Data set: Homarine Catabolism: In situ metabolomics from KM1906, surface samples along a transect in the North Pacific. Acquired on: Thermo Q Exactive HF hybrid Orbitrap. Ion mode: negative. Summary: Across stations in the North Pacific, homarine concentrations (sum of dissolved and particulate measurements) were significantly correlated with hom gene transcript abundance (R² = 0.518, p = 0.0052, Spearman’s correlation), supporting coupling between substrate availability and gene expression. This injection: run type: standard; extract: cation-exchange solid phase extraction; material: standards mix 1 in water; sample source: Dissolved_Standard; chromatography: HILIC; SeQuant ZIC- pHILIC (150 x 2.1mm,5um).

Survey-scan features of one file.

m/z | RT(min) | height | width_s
163.062 | 11.22 | 1.1e5 | 9
130.040 | 11.22 | 9.2e4 | 6
157.051 | 11.22 | 8.9e4 | 9
95.024 | 11.22 | 8.9e4 | 10
123.055 | 11.22 | 7.7e4 | 11
159.067 | 11.22 | 6.8e4 | 8
124.049 | 11.22 | 5.9e4 | 6
86.024 | 11.22 | 5.8e4 | 15
151.039 | 11.22 | 4.8e4 | 12
95.975 | 11.25 | 2.0e5 | 64
156.964 | 11.25 | 6.6e4 | 12
249.970 | 11.25 | 6.5e4 | 23
94.992 | 11.25 | 5.8e4 | 28
211.912 | 11.28 | 2.7e5 | 9
96.008 | 11.28 | 6.7e4 | 13
143.034 | 11.30 | 8.8e4 | 19
263.042 | 11.30 | 7.5e4 | 9
129.055 | 11.30 | 6.1e4 | 32
87.008 | 11.30 | 4.6e4 | 6
292.017 | 11.31 | 2.8e5 | 18
146.064 | 11.31 | 1.5e5 | 19
235.020 | 11.31 | 8.5e4 | 16
283.630 | 11.31 | 6.7e4 | 14
314.086 | 11.31 | 6.6e4 | 6
171.139 | 11.31 | 6.5e4 | 12
397.005 | 11.31 | 6.1e4 | 16
424.989 | 11.33 | 8.2e4 | 15
234.932 | 11.33 | 7.9e4 | 18
269.034 | 11.33 | 6.0e4 | 9
155.034 | 11.34 | 1.7e5 | 12
250.945 | 11.34 | 1.0e5 | 27
286.103 | 11.34 | 6.3e4 | 7
195.027 | 11.36 | 2.4e5 | 16
269.043 | 11.36 | 5.8e4 | 11
138.027 | 11.36 | 4.9e4 | 9
111.044 | 11.37 | 2.1e5 | 19
207.036 | 11.37 | 1.6e5 | 16
273.009 | 11.37 | 8.1e4 | 16
138.019 | 11.37 | 6.3e4 | 45
99.044 | 11.37 | 5.8e4 | 12
127.050 | 11.39 | 2.3e5 | 16
128.034 | 11.39 | 1.8e5 | 13
299.098 | 11.39 | 1.2e5 | 15
341.097 | 11.40 | 1.3e5 | 13
347.099 | 11.40 | 9.4e4 | 15
313.114 | 11.40 | 9.1e4 | 11
61.036 | 11.40 | 8.5e4 | 14
327.081 | 11.40 | 6.5e4 | 13
348.013 | 11.42 | 7.8e4 | 15
74.993 | 11.42 | 7.7e4 | 10
246.090 | 11.45 | 8.1e4 | 13
227.058 | 11.45 | 7.4e4 | 30
215.083 | 11.45 | 6.2e4 | 24
272.884 | 11.45 | 6.0e4 | 22
147.029 | 11.45 | 4.1e4 | 8
153.027 | 11.48 | 1.8e5 | 20
285.082 | 11.48 | 7.6e4 | 11
91.029 | 11.51 | 2.8e5 | 5
113.035 | 11.51 | 2.3e5 | 20
68.013 | 11.51 | 2.3e5 | 5
383.057 | 11.51 | 2.2e5 | 19
221.999 | 11.51 | 1.9e5 | 19
78.958 | 11.51 | 1.7e5 | 38
114.019 | 11.51 | 1.5e5 | 18
95.024 | 11.51 | 1.2e5 | 8
193.020 | 11.51 | 1.2e5 | 16
120.056 | 11.51 | 1.1e5 | 6
227.032 | 11.51 | 9.6e4 | 5
515.163 | 11.51 | 8.2e4 | 7
86.024 | 11.51 | 5.9e4 | 7
174.947 | 11.51 | 4.3e4 | 5
263.098 | 11.52 | 1.5e5 | 17
245.939 | 11.52 | 1.3e5 | 13
247.936 | 11.52 | 8.0e4 | 16
339.980 | 11.52 | 7.6e4 | 12
187.996 | 11.54 | 1.9e5 | 17
382.989 | 11.54 | 9.0e4 | 16
306.012 | 11.54 | 5.5e4 | 9
112.985 | 11.54 | 4.5e4 | 10
487.179 | 11.55 | 1.3e5 | 9
239.945 | 11.57 | 8.4e4 | 16
287.944 | 11.57 | 6.8e4 | 11
124.006 | 11.58 | 2.2e5 | 5
174.962 | 11.58 | 8.6e4 | 26
258.922 | 11.58 | 6.5e4 | 31
171.139 | 11.58 | 6.1e4 | 9
166.014 | 11.60 | 2.2e5 | 16
221.972 | 11.60 | 1.8e5 | 19
135.035 | 11.60 | 6.6e4 | 35
405.108 | 11.60 | 6.0e4 | 11
474.166 | 11.62 | 7.6e4 | 10
310.903 | 11.63 | 2.1e5 | 36
96.984 | 11.63 | 1.4e5 | 141
74.993 | 11.63 | 7.2e4 | 7
233.924 | 11.65 | 1.3e5 | 20
377.086 | 11.65 | 9.5e4 | 12
109.040 | 11.66 | 2.9e5 | 8
145.051 | 11.66 | 1.8e5 | 8
118.040 | 11.66 | 8.4e4 | 12
234.921 | 11.66 | 7.3e4 | 17
